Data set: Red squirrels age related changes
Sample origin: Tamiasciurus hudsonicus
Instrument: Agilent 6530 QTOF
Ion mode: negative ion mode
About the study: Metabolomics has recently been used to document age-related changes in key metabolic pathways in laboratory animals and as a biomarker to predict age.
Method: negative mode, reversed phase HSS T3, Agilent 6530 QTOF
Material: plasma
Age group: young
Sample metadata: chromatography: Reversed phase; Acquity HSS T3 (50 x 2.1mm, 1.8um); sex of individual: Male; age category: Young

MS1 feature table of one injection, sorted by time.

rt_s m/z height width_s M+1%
1237 725.499 5.4e3 4 56
1237 447.168 1.8e3 6 -
1237 413.204 1.6e3 5 36
1237 385.203 7.6e3 5 28
1237 623.379 4.5e3 5 43
1237 499.315 2.7e3 3 -
1237 453.188 2.3e3 4 -
1237 375.171 2.0e3 3 -
1237 531.282 1.5e3 2 46
1238 467.306 2.2e3 4 -
1239 243.196 2.3e3 4 19
1239 426.135 8.7e3 5 30
1240 371.199 3.5e3 5 -
1241 403.211 3.8e3 4 30
1242 315.199 8.0e3 5 20
1242 418.078 2.2e3 4 43
1242 383.185 2.2e3 4 -
1242 361.201 5.6e3 5 -
1243 329.190 4.6e3 4 19
1243 131.945 2.1e3 86 -
1243 248.960 1.7e3 54 -
1244 385.214 2.2e3 11 -
1244 287.612 1.5e3 23 27
1245 136.892 1.7e3 35 -
1245 205.840 2.5e3 17 -
1246 403.246 2.2e3 2 32
1246 242.945 1.8e3 24 -
1246 117.928 1.6e3 100 -
1246 309.207 2.3e3 9 -
1247 221.946 1.9e3 28 -
1248 381.227 2.8e3 5 27
1248 441.211 5.8e3 5 24
1248 431.184 2.7e3 5 24
1249 383.186 3.3e3 5 35
1250 345.101 2.2e3 5 -
1250 480.308 1.6e3 7 -
1250 257.212 9.4e3 5 17
1250 609.365 2.0e3 5 43
1251 349.236 6.6e3 6 22
1251 253.180 5.9e3 4 16
1251 175.021 1.6e3 13 -
1252 269.212 4.6e3 14 -
1252 134.864 1.6e3 14 -
1252 635.344 1.6e3 6 -
1253 389.218 9.7e3 7 22
1253 365.231 4.0e3 6 -
1253 383.237 3.1e3 5 -
1253 351.230 4.5e3 5 23
1254 365.233 3.9e3 5 -
1254 309.206 2.4e3 5 -
1257 293.212 9.7e3 5 25
1257 493.281 7.2e3 6 31
1257 164.926 2.0e3 47 -
1258 517.375 3.5e3 4 35
1258 283.189 1.8e3 5 -
1258 481.274 2.7e3 5 33
1258 513.287 2.4e3 4 35
1259 329.233 5.8e3 4 22
1261 241.181 9.7e3 4 16
1261 357.262 1.7e3 4 -
1261 116.928 1.0e4 220 -
1261 381.168 4.1e3 5 32
1262 314.183 3.8e3 4 -
1262 381.221 2.8e3 6 25
1262 343.213 2.5e3 5 -
1262 355.213 1.7e3 4 -
1263 315.197 3.0e3 8 -
1264 144.923 4.9e3 99 -
1264 301.157 2.3e3 14 16
1265 523.326 1.7e3 5 39
1265 361.223 5.6e3 4 -
1266 317.212 8.2e3 6 23
1266 377.241 2.3e3 4 -
1266 385.202 2.2e3 6 29
1266 367.247 1.5e3 5 -
1266 376.226 9.5e3 5 -
1266 473.276 2.3e3 5 29
1266 311.222 2.0e3 4 -
1267 913.474 1.6e3 4 50
1267 379.250 9.3e3 4 29
1267 663.377 1.5e3 4 56
1271 968.713 1.6e3 4 -
1272 295.228 1.6e3 5 31
1273 635.430 2.9e3 3 49
1273 363.217 2.7e3 4 -
1273 453.189 1.9e3 5 25
1273 421.261 1.5e3 4 -
1273 297.205 1.5e3 6 -
1274 385.201 6.3e3 4 28
1274 250.145 5.7e3 4 14
1275 595.382 3.2e3 5 36
1275 477.320 2.7e3 4 34
1275 753.407 1.5e3 7 49
1275 379.248 3.1e3 4 -
1276 458.313 7.9e3 7 -
1276 403.250 2.7e3 4 -
1276 376.211 2.6e3 3 -
1276 305.181 2.0e3 3 -
1276 609.365 1.6e3 12 -
1276 593.369 8.5e3 5 41
1277 584.356 2.5e3 5 33
1277 459.315 2.3e3 7 -
1277 375.203 1.8e3 5 -
1278 383.242 9.2e3 4 23
1278 373.214 3.2e3 4 27
1278 415.182 2.4e3 4 -
1278 631.516 1.9e3 3 32
1278 229.180 4.1e3 4 16
1278 307.189 3.9e3 4 22
1278 333.207 3.3e3 5 21
1278 451.230 1.8e3 5 -
1279 423.288 3.5e3 4 29
1279 369.261 1.7e3 5 24
1280 293.212 3.2e3 6 -
1280 364.226 1.7e3 5 -
1281 509.276 3.2e3 4 31
1281 343.248 2.0e3 4 -
1281 269.212 1.0e4 4 18
1281 445.349 1.6e3 4 -
1283 329.231 2.3e3 6 -
1283 174.956 5.6e3 36 -
1283 221.946 1.5e3 22 -
1284 405.263 2.0e3 6 23
1284 242.943 1.7e3 25 -
1284 536.302 1.8e3 4 -
1285 512.300 5.5e3 4 35
1285 556.331 2.7e3 12 47
1285 180.973 1.6e3 40 -
1286 164.926 1.5e3 31 -
1286 485.267 2.4e3 12 41
1287 593.369 8.7e3 4 36
1287 269.212 8.7e3 4 21
1287 363.216 9.7e3 4 20
1287 594.369 3.4e3 5 -
1287 288.620 2.6e3 40 -
1287 267.193 2.2e3 3 -
1287 267.147 1.9e3 13 -
1287 421.100 1.5e3 4 -
1288 395.155 2.6e3 4 -
1288 311.222 3.6e3 12 -
1289 496.304 2.2e3 4 47
1289 399.233 2.1e3 6 -
1289 373.252 1.7e3 4 31
1289 102.954 1.5e3 17 -
1289 346.203 2.6e3 4 -
1289 349.231 1.9e3 8 -
1290 355.248 1.5e3 8 -
1291 405.258 2.1e3 7 -
1291 605.368 1.8e3 5 48
1291 638.361 1.6e3 5 -
1292 283.228 7.1e3 4 21
1292 637.359 3.7e3 4 37
1292 451.306 3.1e3 6 -
1292 511.293 2.3e3 4 -
1292 318.215 1.7e3 6 -
1292 387.239 6.2e3 4 30
1292 543.295 6.0e3 4 31
1292 553.324 5.0e3 4 40
1292 339.219 2.7e3 4 -
1292 307.203 2.5e3 4 -
1292 385.201 2.5e3 7 -
1292 639.270 2.1e3 4 54
1292 329.193 1.9e3 8 -
1293 469.363 6.8e3 3 30
1293 647.379 3.4e3 4 47
1293 459.313 1.7e3 10 33
1293 317.211 8.6e3 6 -
1293 276.161 2.2e3 4 -
1293 335.219 1.8e3 5 -
1293 391.277 1.8e3 10 -
1294 383.185 8.3e3 4 22
1294 775.388 5.8e3 7 48
1294 373.157 3.0e3 3 22
1294 410.195 2.5e3 8 52
1294 451.172 1.8e3 4 -
1294 461.280 1.6e3 4 41
1294 394.188 1.5e3 6 -
1294 269.212 7.6e3 4 22
1294 343.249 2.7e3 3 22
1294 319.226 2.4e3 10 -
1295 955.972 5.9e3 47 19
1295 982.993 4.4e3 3 21
1295 520.911 4.1e3 2 -
1295 248.962 3.8e3 3 -
1295 384.935 1.6e3 3 -
1295 243.196 6.7e3 4 17
1295 395.159 4.0e3 6 33
1295 431.204 3.3e3 5 -
1295 421.099 1.5e3 3 -
1296 353.189 6.7e3 4 24
1296 477.320 3.6e3 4 36
1296 467.294 2.9e3 4 40
1296 613.443 2.7e3 4 -
1296 420.094 2.5e3 7 -
1296 414.129 2.4e3 5 -
1296 425.186 2.2e3 5 -
1296 382.203 1.9e3 7 -
1296 421.170 1.6e3 8 -
1296 422.095 1.5e3 4 -
1296 405.262 2.9e3 5 29
